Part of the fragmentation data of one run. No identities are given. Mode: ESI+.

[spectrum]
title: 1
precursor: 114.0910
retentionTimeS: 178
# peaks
> 90.025=1677
> 114.091=10000

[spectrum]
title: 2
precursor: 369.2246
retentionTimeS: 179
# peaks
> 134.105=2091
> 141.054=2157
> 171.101=1699
> 187.082=2222
> 207.114=2091
> 215.137=1960
> 216.121=2026
> 217.128=1699
> 236.150=1960
> 237.149=2354
> 248.139=2354
> 249.087=1699
> 295.125=1896
> 335.229=1896
> 351.209=2157
> 367.146=2484
> 367.208=10000
> 369.223=6602

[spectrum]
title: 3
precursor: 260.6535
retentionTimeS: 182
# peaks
> 91.047=2390
> 105.073=1949
> 113.060=10000
> 121.040=2390
> 122.042=2075
> 123.081=2893
> 125.097=3584
> 139.050=4341
> 151.079=2075
> 162.037=2013
> 162.111=3711
> 178.132=2139
> 189.111=3020
> 225.147=2893
> 227.124=4465
> 242.140=2013
> 245.138=3711
> 246.154=2642

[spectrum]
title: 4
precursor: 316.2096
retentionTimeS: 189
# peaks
> 97.066=2400
> 102.045=2333
> 107.052=6001
> 111.116=2666
> 129.065=2866
> 147.073=3999
> 187.110=2267
> 195.102=2534
> 198.069=2400
> 221.108=2866
> 253.142=2333
> 274.067=2400
> 283.100=2400
> 283.159=2932
> 297.177=4067
> 299.155=3601
> 307.157=2534
> 316.212=10000

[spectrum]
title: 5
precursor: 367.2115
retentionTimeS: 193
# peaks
> 155.076=1503
> 165.092=1588
> 166.065=1416
> 177.129=1588
> 203.107=1588
> 207.060=1631
> 207.109=1674
> 207.138=1373
> 223.133=2017
> 246.111=1674
> 251.099=1674
> 271.168=1331
> 295.170=1588
> 333.209=2189
> 346.098=1545
> 365.163=3647
> 365.197=2146
> 367.209=10000

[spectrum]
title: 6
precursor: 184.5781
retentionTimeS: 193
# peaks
> 105.073=8000
> 123.114=7429
> 125.062=5143
> 125.100=6571
> 133.068=8000
> 139.115=10000
> 145.020=6000
> 149.079=5714
> 154.059=6000
> 162.002=4286
> 167.110=6286
> 167.147=7714
> 168.129=9714
> 170.056=9429

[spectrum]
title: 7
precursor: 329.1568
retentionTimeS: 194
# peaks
> 108.085=1309
> 137.099=1393
> 138.116=1772
> 147.051=1350
> 157.099=1350
> 171.104=1393
> 180.075=1688
> 183.100=1350
> 191.108=1688
> 224.130=1814
> 251.071=1477
> 277.180=1434
> 292.075=1393
> 294.192=1519
> 311.125=1814
> 311.185=1730
> 313.158=1688
> 329.159=10000

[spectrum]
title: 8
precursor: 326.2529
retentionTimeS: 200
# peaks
> 109.068=2837
> 116.018=3208
> 117.093=5747
> 118.095=2837
> 131.079=2761
> 141.073=2986
> 155.098=2537
> 169.129=3208
> 175.135=4478
> 179.104=2910
> 185.117=2537
> 205.090=2761
> 211.174=2612
> 252.195=2537
> 291.190=2612
> 309.228=10000
> 310.232=3582
> 310.257=3359

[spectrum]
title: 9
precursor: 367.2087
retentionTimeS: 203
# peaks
> 104.109=980
> 109.080=869
> 119.090=1149
> 127.076=1008
> 183.098=869
> 193.090=869
> 207.091=840
> 251.077=1344
> 251.125=6108
> 259.124=869
> 293.143=1428
> 309.167=2437
> 317.153=840
> 338.116=840
> 349.198=2354
> 352.204=840
> 365.189=3445
> 367.208=10000

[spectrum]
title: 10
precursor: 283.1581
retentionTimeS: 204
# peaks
> 95.084=2734
> 101.070=2222
> 110.106=2649
> 112.083=2307
> 127.024=2991
> 129.064=9658
> 135.120=3333
> 137.094=10000
> 145.108=2820
> 147.071=2649
> 154.088=2991
> 183.107=2563
> 197.050=2136
> 219.137=2478
> 223.130=3589
> 227.131=2649
> 267.144=2478
> 273.088=2307

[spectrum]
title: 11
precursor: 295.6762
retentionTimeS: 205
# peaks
> 87.079=1558
> 99.081=4138
> 111.082=2418
> 113.074=1516
> 116.018=2622
> 139.112=1885
> 144.014=2418
> 144.104=2418
> 149.135=1558
> 151.077=1844
> 162.021=6885
> 162.118=1968
> 175.104=1681
> 207.157=10000
> 243.144=2336
> 255.153=2172
> 276.784=1844
> 279.161=1639

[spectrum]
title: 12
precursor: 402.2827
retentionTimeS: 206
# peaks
> 85.069=1091
> 97.066=1127
> 123.047=1273
> 127.081=1273
> 147.041=1237
> 161.129=1600
> 165.098=1055
> 177.123=1127
> 183.099=1200
> 227.130=1091
> 243.139=1637
> 319.167=1455
> 345.153=1309
> 383.119=1091
> 384.223=1637
> 394.198=1309
> 400.268=10000
> 402.282=3308

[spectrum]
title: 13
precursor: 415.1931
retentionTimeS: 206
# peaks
> 86.069=649
> 116.074=730
> 155.071=933
> 171.119=609
> 187.082=609
> 189.054=649
> 207.143=609
> 259.153=710
> 267.041=609
> 301.239=751
> 303.140=609
> 309.242=649
> 320.165=771
> 334.231=629
> 338.200=690
> 358.119=710
> 367.160=629
> 415.195=10000

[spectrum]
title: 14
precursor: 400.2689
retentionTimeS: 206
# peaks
> 107.039=1266
> 127.040=981
> 127.065=1013
> 127.112=1361
> 141.052=1076
> 146.087=1013
> 159.125=1266
> 173.116=1108
> 175.142=1234
> 185.129=1013
> 235.104=1076
> 239.103=1108
> 247.105=1171
> 247.133=1140
> 324.082=1044
> 383.180=1266
> 398.254=3418
> 400.270=10000

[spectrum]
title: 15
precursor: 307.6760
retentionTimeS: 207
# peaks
> 85.026=10000
> 103.043=5000
> 116.015=5151
> 144.064=5605
> 156.010=5000
> 156.078=8184
> 162.009=5000
> 169.127=5908
> 176.121=5454
> 177.063=5908
> 177.095=5454
> 179.047=7271
> 233.127=5605
> 235.123=5000
> 250.182=5454
> 254.121=5303
> 272.113=5000
> 288.150=5000

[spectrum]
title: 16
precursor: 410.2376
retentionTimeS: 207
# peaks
> 83.055=6107
> 121.061=4303
> 125.095=5000
> 131.090=5833
> 137.081=4442
> 143.103=4721
> 211.085=4861
> 255.088=4442
> 269.112=4442
> 283.155=4582
> 289.182=5275
> 307.224=4721
> 334.176=5414
> 349.191=4303
> 393.220=4582
> 408.208=5000
> 408.296=10000
> 410.241=5972

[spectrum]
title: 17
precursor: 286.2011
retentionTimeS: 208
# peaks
> 85.027=973
> 97.102=1033
> 111.078=1155
> 124.044=973
> 159.083=1155
> 173.131=1581
> 177.060=1033
> 179.101=1246
> 184.125=1246
> 184.171=1033
> 194.090=942
> 211.140=1003
> 215.085=973
> 227.128=1216
> 251.178=1094
> 270.195=1185
> 275.119=973
> 286.203=10000

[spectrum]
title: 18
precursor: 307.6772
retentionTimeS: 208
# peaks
> 85.028=4934
> 97.062=5332
> 103.041=4268
> 131.081=4399
> 142.073=4534
> 144.100=7734
> 147.085=4800
> 149.094=4666
> 162.021=5469
> 189.046=4534
> 230.154=4934
> 239.905=4800
> 244.146=4666
> 250.141=4534
> 251.127=10000
> 254.116=4534
> 255.139=6533
> 291.201=6665

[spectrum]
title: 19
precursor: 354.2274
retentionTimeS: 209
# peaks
> 95.048=602
> 104.108=1443
> 139.084=653
> 165.037=619
> 183.866=584
> 184.075=2096
> 193.124=4932
> 194.125=807
> 211.096=567
> 211.132=5859
> 212.137=1340
> 216.056=567
> 238.106=584
> 243.095=584
> 268.070=602
> 284.786=721
> 299.127=670
> 354.227=10000

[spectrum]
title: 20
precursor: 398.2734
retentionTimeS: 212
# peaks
> 93.066=1914
> 98.103=1975
> 103.078=4875
> 104.085=1975
> 109.064=2161
> 147.102=5186
> 151.080=2037
> 185.080=2407
> 187.113=1852
> 191.144=2469
> 196.087=1975
> 197.121=2407
> 212.140=1975
> 213.095=1852
> 222.182=2037
> 338.171=1975
> 379.224=1975
> 398.271=10000

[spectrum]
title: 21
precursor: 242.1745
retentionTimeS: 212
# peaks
> 97.105=737
> 135.076=663
> 138.111=1179
> 138.134=737
> 143.108=712
> 145.068=811
> 152.146=540
> 155.111=565
> 165.083=663
> 168.134=663
> 191.108=540
> 198.142=639
> 207.080=516
> 218.107=1081
> 223.089=688
> 225.104=712
> 233.109=688
> 242.176=10000

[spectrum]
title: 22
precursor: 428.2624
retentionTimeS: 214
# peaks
> 109.099=1774
> 111.084=2258
> 135.111=1774
> 165.119=1990
> 181.085=1990
> 189.128=2043
> 207.103=1827
> 225.124=1990
> 262.066=1882
> 265.073=1720
> 272.123=1827
> 304.147=2097
> 311.199=1936
> 332.167=2205
> 399.173=1882
> 414.290=1720
> 426.300=2258
> 428.264=10000

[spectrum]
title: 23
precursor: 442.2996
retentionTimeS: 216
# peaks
> 103.075=3474
> 111.078=795
> 129.092=1401
> 147.099=1526
> 191.126=763
> 211.097=732
> 228.120=1184
> 270.078=1293
> 307.162=1075
> 319.189=779
> 329.114=1604
> 331.135=3816
> 332.137=1028
> 425.211=950
> 425.271=1511
> 427.232=701
> 440.279=966
> 442.297=10000

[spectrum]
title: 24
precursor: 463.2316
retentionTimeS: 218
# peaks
> 84.048=4756
> 103.039=4390
> 107.050=7319
> 122.106=4390
> 145.050=5122
> 170.118=5122
> 183.102=4634
> 189.124=7803
> 201.055=6587
> 269.037=5610
> 281.153=10000
> 283.168=8291
> 289.217=4268
> 307.165=6831
> 331.171=6953
> 349.176=5610
> 447.248=4390
> 461.212=6465

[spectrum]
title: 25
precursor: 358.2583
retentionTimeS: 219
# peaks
> 85.029=859
> 104.106=895
> 109.100=877
> 132.107=772
> 161.135=1035
> 163.076=789
> 166.065=632
> 179.141=912
> 184.073=1456
> 189.121=719
> 212.108=632
> 246.064=614
> 260.863=614
> 281.171=702
> 300.134=983
> 325.210=684
> 356.247=1649
> 358.261=10000

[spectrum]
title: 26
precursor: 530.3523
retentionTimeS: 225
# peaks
> 97.060=2522
> 103.080=2347
> 154.063=2435
> 165.093=2435
> 167.065=2957
> 181.033=2783
> 206.132=2610
> 207.140=2957
> 228.043=2869
> 255.117=2522
> 287.166=2435
> 317.185=2435
> 319.944=2522
> 398.147=2435
> 492.168=2610
> 497.217=2783
> 513.318=2522
> 530.352=10000

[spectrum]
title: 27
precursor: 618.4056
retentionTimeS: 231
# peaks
> 99.046=984
> 139.112=1066
> 148.108=1476
> 167.108=874
> 177.113=1147
> 178.056=847
> 191.037=984
> 207.057=1093
> 229.134=984
> 271.184=1038
> 276.168=874
> 291.939=874
> 383.249=984
> 407.170=874
> 551.307=956
> 564.297=929
> 591.338=1011
> 618.402=10000

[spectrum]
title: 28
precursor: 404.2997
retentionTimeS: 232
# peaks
> 85.032=881
> 111.080=389
> 123.080=402
> 144.100=300
> 145.051=396
> 151.075=415
> 162.113=268
> 165.168=294
> 167.072=249
> 203.064=255
> 213.111=594
> 217.108=313
> 243.121=300
> 245.137=389
> 369.202=325
> 385.226=619
> 387.198=612
> 404.301=10000

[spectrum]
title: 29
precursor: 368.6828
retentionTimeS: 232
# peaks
> 129.069=1699
> 130.054=1216
> 147.077=1199
> 157.101=1377
> 169.104=1592
> 184.074=1234
> 197.131=3130
> 201.165=1002
> 213.164=5010
> 239.141=1288
> 253.195=10000
> 254.200=2844
> 271.206=6924
> 272.206=1180
> 333.221=1038
> 349.207=1467
> 351.164=3364
> 352.166=1038

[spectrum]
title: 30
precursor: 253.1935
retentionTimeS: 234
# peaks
> 107.083=2013
> 111.108=2208
> 131.070=2467
> 149.133=2078
> 157.106=2661
> 159.114=1948
> 169.102=2856
> 174.071=1948
> 175.160=2142
> 181.050=2013
> 182.110=2142
> 196.124=2402
> 197.132=3311
> 209.134=2078
> 210.152=2013
> 224.145=2338
> 225.161=2793
> 253.196=10000

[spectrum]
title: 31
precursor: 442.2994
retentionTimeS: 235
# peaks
> 103.076=2695
> 109.068=1312
> 133.101=958
> 147.080=780
> 147.103=975
> 157.053=1170
> 165.124=922
> 191.127=940
> 219.179=922
> 229.157=798
> 230.121=674
> 231.176=833
> 247.169=851
> 249.182=674
> 267.193=2057
> 385.240=745
> 423.241=762
> 442.303=10000

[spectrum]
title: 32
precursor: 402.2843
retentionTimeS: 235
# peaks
> 97.101=853
> 99.081=692
> 123.081=628
> 127.112=547
> 163.150=837
> 181.047=757
> 191.133=886
> 206.167=628
> 223.175=934
> 227.121=822
> 235.086=628
> 243.126=1321
> 325.211=789
> 369.227=547
> 385.224=901
> 386.226=692
> 400.261=837
> 402.285=10000

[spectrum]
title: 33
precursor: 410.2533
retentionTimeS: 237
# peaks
> 100.047=2484
> 101.063=3005
> 125.094=3594
> 135.069=2549
> 143.108=4836
> 149.089=2681
> 155.104=3137
> 165.091=2942
> 190.129=2744
> 193.159=3203
> 213.158=2681
> 225.160=2810
> 253.196=10000
> 254.195=4053
> 351.164=6797
> 373.217=2876
> 395.244=2615
> 410.252=7974

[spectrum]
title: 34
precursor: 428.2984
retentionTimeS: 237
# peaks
> 109.066=1689
> 123.081=1506
> 125.099=1553
> 142.936=1598
> 143.104=1644
> 147.092=1735
> 151.112=1689
> 169.061=1553
> 175.071=1598
> 179.179=1506
> 207.171=1781
> 227.172=1553
> 253.197=3013
> 285.135=1826
> 327.220=1644
> 367.179=1598
> 411.212=1735
> 428.300=10000

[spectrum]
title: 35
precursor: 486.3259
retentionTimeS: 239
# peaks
> 99.044=654
> 103.076=2250
> 104.075=577
> 131.105=807
> 134.066=558
> 143.129=635
> 147.103=846
> 153.094=789
> 204.098=673
> 220.167=789
> 236.116=596
> 250.151=577
> 279.155=615
> 443.137=1289
> 451.227=596
> 466.170=789
> 484.182=692
> 486.328=10000

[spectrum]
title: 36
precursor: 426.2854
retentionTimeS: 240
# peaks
> 85.029=1503
> 89.058=1597
> 95.051=1691
> 99.060=1409
> 99.081=1597
> 103.075=4460
> 119.084=1549
> 147.102=2347
> 167.136=1549
> 171.112=1971
> 177.089=1971
> 198.148=1597
> 215.111=1691
> 231.106=1971
> 271.203=1971
> 335.233=1455
> 423.735=2065
> 426.285=10000

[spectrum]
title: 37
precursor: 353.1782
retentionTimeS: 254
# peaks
> 134.103=5334
> 148.118=4499
> 149.091=5000
> 151.102=4499
> 155.079=4833
> 160.121=5000
> 165.103=4499
> 185.129=5334
> 186.152=4499
> 187.159=5334
> 191.111=5167
> 255.216=10000
> 267.123=5830
> 294.137=4833
> 335.196=4833
> 337.256=5000
> 338.273=6164
> 351.202=9666

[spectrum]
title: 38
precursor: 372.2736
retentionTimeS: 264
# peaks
> 85.027=671
> 85.047=606
> 107.085=931
> 109.110=627
> 123.116=693
> 137.057=693
> 176.145=649
> 179.112=649
> 183.171=974
> 184.177=1125
> 185.121=627
> 211.165=866
> 234.226=627
> 271.134=1104
> 297.226=649
> 353.181=909
> 370.269=1234
> 372.274=10000

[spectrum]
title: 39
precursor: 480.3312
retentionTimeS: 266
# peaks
> 117.093=1552
> 139.047=620
> 147.077=620
> 167.085=620
> 187.099=712
> 190.959=657
> 217.029=638
> 223.166=657
> 233.174=1223
> 235.091=712
> 261.061=839
> 267.121=693
> 295.156=675
> 315.167=730
> 360.285=638
> 425.123=858
> 478.279=657
> 480.333=10000

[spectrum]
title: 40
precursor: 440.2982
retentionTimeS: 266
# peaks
> 97.064=507
> 99.077=625
> 105.073=642
> 122.020=558
> 144.100=895
> 150.104=878
> 159.049=574
> 167.147=540
> 189.106=558
> 201.164=558
> 205.168=574
> 207.145=574
> 231.134=693
> 241.198=726
> 265.132=540
> 425.228=574
> 431.658=540
> 440.300=10000

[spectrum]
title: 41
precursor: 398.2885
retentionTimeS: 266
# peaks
> 93.068=1367
> 95.088=1495
> 97.068=1324
> 99.047=1538
> 105.070=1367
> 113.085=1495
> 121.103=1410
> 139.180=1410
> 181.055=1453
> 185.088=1752
> 191.182=1453
> 203.178=3035
> 285.099=1367
> 297.322=1453
> 320.931=1367
> 362.128=1624
> 396.268=1495
> 398.289=10000

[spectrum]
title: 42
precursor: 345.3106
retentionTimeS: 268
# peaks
> 94.034=2230
> 107.083=2374
> 113.096=1942
> 161.096=4963
> 162.119=2086
> 177.034=2302
> 183.135=2014
> 193.071=2230
> 209.111=2158
> 209.174=2158
> 240.233=10000
> 241.237=4604
> 242.215=2446
> 245.187=2661
> 252.159=2446
> 311.226=3740
> 317.197=2014
> 345.314=5684

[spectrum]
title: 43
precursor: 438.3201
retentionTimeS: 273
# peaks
> 113.028=1037
> 133.102=1185
> 144.014=1260
> 147.116=1148
> 159.120=1222
> 163.154=1296
> 176.155=1074
> 203.178=1148
> 212.119=1222
> 235.059=1074
> 251.130=1222
> 296.156=1222
> 385.321=1148
> 401.200=1222
> 423.714=1185
> 436.276=2629
> 436.305=1482
> 438.322=10000

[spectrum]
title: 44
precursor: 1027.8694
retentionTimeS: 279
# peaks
> 207.064=1346
> 240.231=10000
> 241.227=2693
> 242.244=1266
> 301.110=1102
> 343.295=7305
> 344.295=2856
> 366.285=1346
> 367.288=1346
> 377.162=1266
> 386.295=1183
> 417.146=1102
> 680.385=1183
> 685.586=4448
> 686.585=2408
> 687.576=1510
> 739.326=1306
> 787.935=1266

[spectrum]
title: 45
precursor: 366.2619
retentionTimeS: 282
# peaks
> 117.089=1378
> 137.083=1333
> 163.185=1289
> 171.067=1466
> 175.152=1600
> 182.085=1644
> 208.138=1200
> 224.130=1289
> 229.191=1200
> 291.211=1245
> 302.253=1200
> 307.184=2311
> 307.271=1466
> 333.209=1378
> 350.217=1511
> 364.246=1245
> 364.293=1644
> 366.262=10000

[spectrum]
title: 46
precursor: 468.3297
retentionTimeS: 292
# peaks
> 81.065=802
> 127.072=713
> 137.111=936
> 139.065=779
> 165.129=668
> 181.090=936
> 213.106=713
> 219.114=713
> 223.091=735
> 231.058=668
> 231.118=690
> 233.084=891
> 291.184=802
> 319.107=847
> 392.134=802
> 419.233=847
> 432.304=913
> 468.333=10000

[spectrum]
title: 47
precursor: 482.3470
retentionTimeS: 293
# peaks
> 91.056=670
> 93.070=629
> 99.081=690
> 115.076=730
> 123.116=730
> 137.132=670
> 144.100=670
> 148.121=649
> 161.139=670
> 209.027=629
> 213.110=670
> 363.301=670
> 365.198=730
> 367.206=649
> 389.080=771
> 465.252=670
> 480.324=751
> 482.348=10000

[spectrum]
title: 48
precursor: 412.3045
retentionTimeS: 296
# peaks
> 98.071=728
> 109.103=571
> 118.046=610
> 120.073=689
> 121.104=787
> 161.095=689
> 191.182=1102
> 201.131=630
> 206.201=827
> 216.167=610
> 225.220=649
> 282.127=807
> 299.211=689
> 360.263=610
> 378.224=630
> 396.250=630
> 410.290=1614
> 412.304=10000

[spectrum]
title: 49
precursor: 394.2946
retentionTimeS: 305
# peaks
> 95.046=1381
> 96.089=701
> 120.088=769
> 121.101=792
> 134.103=746
> 135.118=1131
> 139.009=950
> 165.121=792
> 180.100=679
> 204.178=656
> 251.119=701
> 279.158=724
> 325.101=769
> 335.069=679
> 355.159=769
> 378.182=656
> 391.933=701
> 394.295=10000

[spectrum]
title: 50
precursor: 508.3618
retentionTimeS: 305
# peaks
> 93.074=898
> 98.071=1108
> 99.077=928
> 147.123=988
> 157.104=928
> 170.160=958
> 171.088=1317
> 172.132=988
> 173.135=928
> 203.179=958
> 214.087=988
> 245.130=1078
> 344.226=928
> 473.289=1437
> 505.292=1168
> 505.382=928
> 506.359=1407
> 508.362=10000

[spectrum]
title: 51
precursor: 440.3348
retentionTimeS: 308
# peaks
> 85.028=1467
> 99.082=1582
> 144.101=757
> 145.051=688
> 157.084=780
> 161.099=803
> 175.145=734
> 243.214=1169
> 261.216=619
> 298.175=642
> 307.155=757
> 338.298=895
> 340.320=1582
> 381.266=619
> 383.273=734
> 393.196=688
> 438.322=5894
> 440.336=10000

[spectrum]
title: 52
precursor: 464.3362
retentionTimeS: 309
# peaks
> 93.072=1434
> 119.093=1392
> 165.099=1478
> 169.096=1609
> 183.111=1478
> 189.119=1434
> 231.107=1392
> 238.977=1434
> 241.128=1609
> 245.139=2522
> 257.230=1392
> 274.173=1826
> 313.201=1434
> 340.651=1434
> 444.288=1392
> 445.259=1434
> 450.483=1522
> 464.338=10000

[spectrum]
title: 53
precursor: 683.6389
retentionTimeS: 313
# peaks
> 109.064=875
> 189.106=933
> 191.182=991
> 207.168=933
> 237.121=1050
> 268.262=10000
> 269.268=3440
> 270.112=904
> 290.243=933
> 316.317=1224
> 335.171=816
> 370.293=1779
> 371.325=6909
> 372.326=1895
> 393.306=2654
> 394.319=991
> 681.383=1661
> 681.492=933

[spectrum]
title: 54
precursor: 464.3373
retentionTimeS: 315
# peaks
> 83.055=1666
> 85.031=2122
> 99.082=4292
> 115.076=1768
> 155.106=1768
> 157.123=2576
> 161.133=1515
> 169.120=1515
> 171.107=1919
> 175.134=1566
> 177.135=1666
> 189.107=1768
> 204.116=1869
> 239.140=1515
> 303.246=1566
> 320.162=2122
> 385.177=1616
> 464.338=10000

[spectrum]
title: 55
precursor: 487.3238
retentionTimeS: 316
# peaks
> 85.029=295
> 99.081=267
> 109.068=285
> 132.098=276
> 137.132=313
> 149.077=258
> 149.130=258
> 165.093=267
> 240.229=295
> 253.222=359
> 321.189=313
> 351.159=267
> 361.209=267
> 377.311=295
> 445.276=709
> 467.351=267
> 484.200=285
> 487.326=10000

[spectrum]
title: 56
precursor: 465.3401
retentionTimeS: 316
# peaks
> 99.080=4962
> 101.100=3259
> 125.117=2666
> 147.114=2519
> 157.123=9184
> 169.063=2666
> 171.083=2666
> 184.074=2370
> 193.140=2370
> 215.165=2666
> 233.170=2741
> 259.131=3481
> 294.182=2445
> 412.169=2592
> 449.288=2519
> 463.233=2741
> 463.274=6222
> 465.335=10000

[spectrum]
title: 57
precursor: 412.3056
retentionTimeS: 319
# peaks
> 97.064=828
> 97.102=828
> 109.100=789
> 121.151=690
> 144.100=1006
> 145.050=1262
> 157.109=750
> 162.113=887
> 185.021=710
> 191.180=1598
> 212.209=690
> 324.692=750
> 325.166=690
> 330.198=710
> 337.234=710
> 410.307=730
> 410.674=769
> 412.306=10000

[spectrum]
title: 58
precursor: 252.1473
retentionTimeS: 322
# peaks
> 97.105=2354
> 107.089=2942
> 109.101=2059
> 123.079=2133
> 173.048=1985
> 174.091=4558
> 176.089=1691
> 203.051=3015
> 205.078=1617
> 209.065=1985
> 217.129=2133
> 223.085=1617
> 231.128=3457
> 234.961=2500
> 235.105=1912
> 235.179=2427
> 249.104=2869
> 252.146=10000

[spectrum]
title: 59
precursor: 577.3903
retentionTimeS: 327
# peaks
> 109.099=790
> 145.113=839
> 171.091=765
> 225.121=716
> 242.168=1185
> 243.142=692
> 271.144=765
> 291.262=741
> 311.130=1086
> 337.106=1951
> 361.189=790
> 385.251=741
> 403.226=790
> 469.247=790
> 561.308=790
> 575.319=963
> 575.372=765
> 577.389=10000

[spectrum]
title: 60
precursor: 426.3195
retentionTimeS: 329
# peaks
> 85.890=428
> 86.032=525
> 93.072=442
> 109.102=608
> 121.101=677
> 144.099=829
> 149.123=483
> 152.146=552
> 163.105=580
> 191.178=1202
> 192.182=649
> 193.159=442
> 209.189=1036
> 210.191=456
> 239.235=690
> 297.168=483
> 401.209=497
> 426.322=10000

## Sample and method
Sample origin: Homo sapiens
Mass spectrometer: maXis
Study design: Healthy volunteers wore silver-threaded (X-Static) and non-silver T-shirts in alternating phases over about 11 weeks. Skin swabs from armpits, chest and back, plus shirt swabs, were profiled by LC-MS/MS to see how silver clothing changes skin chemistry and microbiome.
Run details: time: Week 9; clinical group: healthy; material: skin swab, armpit; method: reverse phase C18, positive ESI, Maxis Impact II
Dataset: Lululemon clothes study
